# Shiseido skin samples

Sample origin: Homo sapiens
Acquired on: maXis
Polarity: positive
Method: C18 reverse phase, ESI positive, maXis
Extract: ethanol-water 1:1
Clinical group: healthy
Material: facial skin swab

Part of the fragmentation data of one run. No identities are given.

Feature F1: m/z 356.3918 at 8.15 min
<pre>
117.072;302,
215.089;170,
241.916;170,
283.252;191,
320.871;205,
331.304;350,
332.305;189,
338.871;251,
354.334;199,
356.389;1000
</pre>

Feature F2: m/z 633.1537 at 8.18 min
<pre>
153.098;166,
223.245;170,
224.902;185,
287.006;179,
323.218;166,
390.856;160,
464.957;160,
551.388;162,
631.452;177,
633.148;1000
</pre>

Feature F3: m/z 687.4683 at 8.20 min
<pre>
449.333;124,
545.368;117,
569.320;94,
599.149;94,
626.760;95,
649.406;89,
684.433;97,
684.943;133,
685.487;941,
687.467;1000
</pre>

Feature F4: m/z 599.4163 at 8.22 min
<pre>
133.085;53,
184.901;68,
235.169;59,
381.283;48,
439.306;59,
538.384;82,
596.925;37,
597.305;41,
597.433;840,
599.412;1000
</pre>

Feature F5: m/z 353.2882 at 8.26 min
<pre>
99.062;220,
170.996;248,
200.924;158,
266.951;175,
292.164;143,
311.933;156,
331.248;188,
331.302;1000,
333.316;177,
353.286;253
</pre>

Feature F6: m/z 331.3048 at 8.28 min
<pre>
131.087;425,
162.012;547,
262.226;288,
281.097;382,
284.808;307,
295.280;344,
302.819;401,
313.294;311,
329.193;302,
331.305;1000
</pre>

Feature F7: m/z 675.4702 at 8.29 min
<pre>
312.174;65,
558.649;74,
565.075;68,
601.429;194,
643.438;1000,
643.547;79,
644.441;255,
672.097;138,
673.477;250,
675.468;917
</pre>

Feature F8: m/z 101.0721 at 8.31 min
<pre>
90.530;204,
101.071;1000
</pre>

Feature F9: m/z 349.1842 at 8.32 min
<pre>
302.936;120,
347.240;75,
349.183;1000
</pre>

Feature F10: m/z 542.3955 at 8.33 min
<pre>
81.030;358,
101.096;166,
115.111;773,
117.093;422,
173.154;1000,
175.134;258,
231.196;218,
233.175;202,
307.242;203,
327.222;184
</pre>

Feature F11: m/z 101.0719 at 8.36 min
<pre>
100.073;245,
101.071;1000,
101.089;197
</pre>

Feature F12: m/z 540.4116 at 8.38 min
<pre>
115.114;393,
117.092;315,
140.072;151,
173.153;1000,
175.135;276,
231.198;286,
307.248;230,
385.259;174,
484.760;163,
504.357;163
</pre>

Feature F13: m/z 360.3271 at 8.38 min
<pre>
80.950;156,
153.102;176,
158.960;180,
163.909;169,
176.979;158,
191.011;148,
262.931;252,
294.908;158,
341.800;176,
360.329;1000
</pre>

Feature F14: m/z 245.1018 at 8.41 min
<pre>
176.086;168,
243.131;197,
245.099;1000
</pre>

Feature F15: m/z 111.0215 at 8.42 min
<pre>
97.009;1000
</pre>

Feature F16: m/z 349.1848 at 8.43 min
<pre>
172.034;76,
302.924;81,
320.908;46,
330.857;94,
349.183;1000
</pre>

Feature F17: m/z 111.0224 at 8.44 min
<pre>
108.537;1000
</pre>

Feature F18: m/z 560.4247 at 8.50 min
<pre>
115.113;281,
117.091;250,
173.152;452,
175.136;283,
231.194;309,
233.180;322,
349.270;250,
468.835;274,
557.432;1000,
558.446;454
</pre>

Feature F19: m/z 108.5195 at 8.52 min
<pre>
108.084;1000
</pre>

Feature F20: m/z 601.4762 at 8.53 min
<pre>
81.068;391,
97.100;523,
236.903;465,
265.248;379,
291.191;368,
309.272;443,
312.311;373,
553.715;373,
599.051;460,
599.442;1000
</pre>

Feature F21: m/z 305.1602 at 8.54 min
<pre>
160.948;49,
164.917;64,
212.241;70,
216.885;33,
235.898;36,
266.289;74,
288.127;46,
303.146;150,
303.231;32,
305.156;1000
</pre>

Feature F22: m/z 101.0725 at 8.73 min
<pre>
101.072;1000,
101.097;267,
101.151;35,
101.219;41
</pre>

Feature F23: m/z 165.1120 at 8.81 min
<pre>
124.089;400,
125.090;135,
165.109;1000
</pre>

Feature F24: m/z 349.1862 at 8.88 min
<pre>
80.947;75,
253.007;23,
291.232;61,
331.303;84,
333.103;74,
346.959;111,
347.204;75,
349.184;1000
</pre>

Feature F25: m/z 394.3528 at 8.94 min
<pre>
153.164;280,
158.965;1000,
201.017;396,
226.950;715,
322.256;454,
323.243;72
</pre>

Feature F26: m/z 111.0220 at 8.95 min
<pre>
109.017;1000
</pre>

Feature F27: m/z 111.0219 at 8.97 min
<pre>
110.074;1000,
111.066;386,
111.093;790
</pre>

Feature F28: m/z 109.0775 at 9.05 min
<pre>
93.044;332,
109.078;1000
</pre>

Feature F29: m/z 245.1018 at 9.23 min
<pre>
109.081;87,
174.091;181,
184.885;114,
245.098;1000
</pre>

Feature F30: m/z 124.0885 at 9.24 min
<pre>
123.073;20,
123.091;145,
123.125;18,
123.873;8,
123.981;10,
124.035;50,
124.088;1000,
124.165;11
</pre>

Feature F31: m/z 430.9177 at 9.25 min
<pre>
156.992;562,
218.934;484,
226.950;1000,
233.156;549,
300.889;889,
350.819;771,
368.869;484,
383.852;549,
428.978;497,
429.318;588
</pre>

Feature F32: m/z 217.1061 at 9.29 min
<pre>
80.945;49,
90.977;106,
215.124;116,
217.106;1000
</pre>

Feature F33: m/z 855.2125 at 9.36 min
<pre>
281.256;70,
373.086;60,
375.093;83,
409.274;85,
679.619;56,
811.295;58,
822.089;63,
843.374;60,
853.667;80,
855.204;1000
</pre>

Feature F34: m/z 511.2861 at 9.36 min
<pre>
142.939;1000,
160.951;90,
253.858;73,
262.867;70,
329.188;72,
375.759;119,
398.849;65,
469.373;64,
490.801;91,
511.284;261
</pre>

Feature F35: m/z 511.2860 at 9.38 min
<pre>
142.940;1000,
144.934;111,
160.949;182,
469.380;58,
511.285;199
</pre>

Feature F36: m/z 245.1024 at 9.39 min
<pre>
90.976;172,
124.093;225,
167.936;184,
178.018;167,
204.098;221,
218.131;177,
245.099;1000
</pre>

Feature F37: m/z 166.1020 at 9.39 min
<pre>
124.086;1000,
139.096;101,
149.103;671
</pre>

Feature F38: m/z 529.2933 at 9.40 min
<pre>
142.941;1000,
158.910;283,
190.901;142,
192.070;172,
208.916;176,
262.868;156,
472.988;177,
511.283;561,
512.289;283,
527.396;250
</pre>

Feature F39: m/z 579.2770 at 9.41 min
<pre>
142.940;127,
164.921;1000,
166.915;95,
210.925;246,
348.891;42,
383.822;42,
408.816;47,
467.857;40,
470.814;59,
577.487;64
</pre>

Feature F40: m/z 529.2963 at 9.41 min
<pre>
142.939;1000,
160.952;168,
169.165;96,
226.960;120,
511.286;704,
512.287;143,
513.278;132,
527.255;89,
527.391;73,
529.301;159
</pre>

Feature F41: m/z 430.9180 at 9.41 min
<pre>
90.981;215,
123.938;186,
226.950;1000,
294.877;161,
294.942;159,
362.942;311,
428.320;164,
428.374;247,
429.222;169,
429.278;164
</pre>

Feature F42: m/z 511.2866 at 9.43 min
<pre>
142.938;1000,
160.950;129,
511.281;157
</pre>

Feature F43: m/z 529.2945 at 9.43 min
<pre>
142.941;1000,
143.937;75,
450.814;115,
466.795;77,
483.775;72,
511.285;623,
527.293;65,
527.388;99,
527.493;79,
529.294;169
</pre>

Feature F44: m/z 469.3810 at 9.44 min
<pre>
82.949;166,
212.160;101,
222.912;116,
262.867;98,
287.169;111,
302.971;119,
404.786;85,
420.831;137,
467.550;87,
469.379;1000
</pre>

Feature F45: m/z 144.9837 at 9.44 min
<pre>
121.965;854,
122.253;53,
144.980;1000
</pre>

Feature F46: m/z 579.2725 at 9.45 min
<pre>
142.937;94,
164.920;1000,
210.927;190,
579.269;109
</pre>

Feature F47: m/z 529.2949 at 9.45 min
<pre>
142.941;1000,
144.936;101,
160.912;96,
226.952;185,
226.981;92,
336.948;95,
511.279;659,
512.292;278,
513.283;113,
529.289;421
</pre>

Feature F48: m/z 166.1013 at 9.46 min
<pre>
124.086;1000,
125.071;277,
125.085;428,
140.110;78
</pre>

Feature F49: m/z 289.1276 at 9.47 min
<pre>
201.921;1000,
242.914;686,
247.036;943,
252.964;957
</pre>

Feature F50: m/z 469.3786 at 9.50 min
<pre>
202.078;90,
262.948;121,
301.152;62,
301.207;67,
304.842;128,
396.820;118,
422.786;157,
423.796;73,
425.822;74,
469.375;1000
</pre>

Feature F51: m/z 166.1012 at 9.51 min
<pre>
124.086;485,
124.110;121,
138.087;129,
166.099;1000
</pre>

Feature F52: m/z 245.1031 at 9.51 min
<pre>
148.085;564,
197.990;1000,
202.116;474
</pre>

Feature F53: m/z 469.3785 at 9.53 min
<pre>
222.915;124,
280.877;86,
287.169;150,
288.189;97,
300.951;109,
332.945;88,
372.146;89,
422.787;184,
467.361;78,
469.382;1000
</pre>

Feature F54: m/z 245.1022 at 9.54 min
<pre>
164.907;97,
204.074;98,
206.051;29,
245.100;1000
</pre>

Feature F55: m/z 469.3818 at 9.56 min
<pre>
235.083;109,
262.862;120,
269.001;186,
298.881;136,
328.181;160,
420.787;92,
422.802;81,
423.795;146,
428.986;86,
469.379;1000
</pre>

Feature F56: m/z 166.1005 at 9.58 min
<pre>
83.061;260,
124.086;162,
149.930;270,
166.099;1000
</pre>

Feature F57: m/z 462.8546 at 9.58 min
<pre>
90.974;137,
158.965;639,
226.951;1000,
227.950;215,
233.073;206,
236.000;128,
265.198;158,
294.938;307,
355.054;158,
461.298;146
</pre>

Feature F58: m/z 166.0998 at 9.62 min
<pre>
98.917;50,
107.967;248,
108.904;275,
124.085;333,
125.084;360,
125.156;446,
166.099;1000
</pre>

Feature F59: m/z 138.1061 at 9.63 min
<pre>
120.057;135,
138.106;1000
</pre>

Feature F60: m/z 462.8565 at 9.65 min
<pre>
158.972;142,
161.116;195,
226.956;1000,
259.914;123,
394.211;162,
420.780;129
</pre>

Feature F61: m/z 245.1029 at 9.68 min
<pre>
107.973;230,
124.088;329,
158.963;86,
178.052;112,
197.182;182,
205.110;270,
245.103;1000
</pre>

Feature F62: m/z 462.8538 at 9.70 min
<pre>
90.977;405,
158.964;1000,
226.955;651,
261.074;188,
294.939;243,
295.950;264,
326.809;217,
336.833;199,
397.213;243,
401.054;158
</pre>

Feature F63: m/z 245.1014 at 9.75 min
<pre>
107.968;246,
179.975;246,
241.109;66,
245.099;1000
</pre>

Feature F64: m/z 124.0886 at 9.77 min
<pre>
123.092;145,
123.142;7,
123.962;39,
124.024;17,
124.039;28,
124.088;1000
</pre>

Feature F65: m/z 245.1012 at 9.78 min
<pre>
124.082;600,
175.953;1000
</pre>

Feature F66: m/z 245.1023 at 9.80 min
<pre>
124.087;160,
176.057;75,
228.077;273,
245.100;1000
</pre>

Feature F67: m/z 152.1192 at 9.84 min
<pre>
111.094;279,
112.066;218,
124.084;221,
135.089;75,
144.871;112,
152.118;1000
</pre>

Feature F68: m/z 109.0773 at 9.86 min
<pre>
109.077;1000,
109.248;64
</pre>

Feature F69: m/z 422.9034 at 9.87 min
<pre>
224.909;207,
240.916;809,
242.848;217,
294.935;279,
308.907;1000,
308.962;173,
331.905;248,
359.850;189,
376.896;620,
403.972;183
</pre>

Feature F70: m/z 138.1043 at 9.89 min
<pre>
110.077;441,
110.095;576,
138.108;1000
</pre>

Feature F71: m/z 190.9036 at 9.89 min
<pre>
167.951;1000
</pre>

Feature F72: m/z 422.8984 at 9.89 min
<pre>
216.106;176,
222.909;506,
226.952;415,
240.918;1000,
241.931;285,
242.916;172,
290.947;172,
308.907;737,
376.895;322,
421.253;254
</pre>

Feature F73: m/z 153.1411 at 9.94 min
<pre>
110.061;50,
153.140;1000
</pre>

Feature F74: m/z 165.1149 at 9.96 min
<pre>
84.963;471,
85.107;335,
86.966;429,
87.957;524,
116.950;770,
125.979;376,
138.991;429,
143.997;1000,
147.990;676,
162.004;988
</pre>

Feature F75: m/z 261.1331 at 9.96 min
<pre>
84.964;449,
176.940;662,
190.916;464,
192.891;449,
193.920;565,
218.951;473,
237.967;430,
243.914;1000,
249.957;638,
250.933;425
</pre>

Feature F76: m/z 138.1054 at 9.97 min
<pre>
84.961;743,
102.970;1000,
120.981;721
</pre>

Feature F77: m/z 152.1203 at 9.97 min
<pre>
84.960;897,
85.965;140,
97.967;375,
102.972;250,
118.971;250,
125.986;1000,
132.968;175,
133.973;152,
135.967;125,
143.997;845
</pre>

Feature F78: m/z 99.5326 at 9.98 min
<pre>
74.938;52,
79.019;366,
82.025;40,
88.023;1000,
89.021;45,
96.008;143,
97.009;40,
97.030;569,
98.009;42
</pre>

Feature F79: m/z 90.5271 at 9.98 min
<pre>
79.021;129,
79.518;127,
85.144;71,
88.024;1000,
88.052;56,
88.526;65,
90.526;81
</pre>

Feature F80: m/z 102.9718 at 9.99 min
<pre>
79.020;41,
84.960;1000,
88.023;225,
97.029;177,
102.972;251
</pre>

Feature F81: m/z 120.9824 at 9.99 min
<pre>
84.961;1000,
102.971;536,
120.982;412
</pre>

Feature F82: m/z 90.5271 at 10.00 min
<pre>
79.022;259,
88.025;1000,
88.524;426,
90.526;220
</pre>

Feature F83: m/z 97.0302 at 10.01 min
<pre>
78.996;1000,
88.024;480,
97.030;385
</pre>

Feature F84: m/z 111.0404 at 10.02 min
<pre>
79.018;515,
87.004;510,
88.025;1000,
91.029;405,
96.012;542,
97.031;564,
97.109;337,
99.015;944,
100.032;700,
109.040;556
</pre>
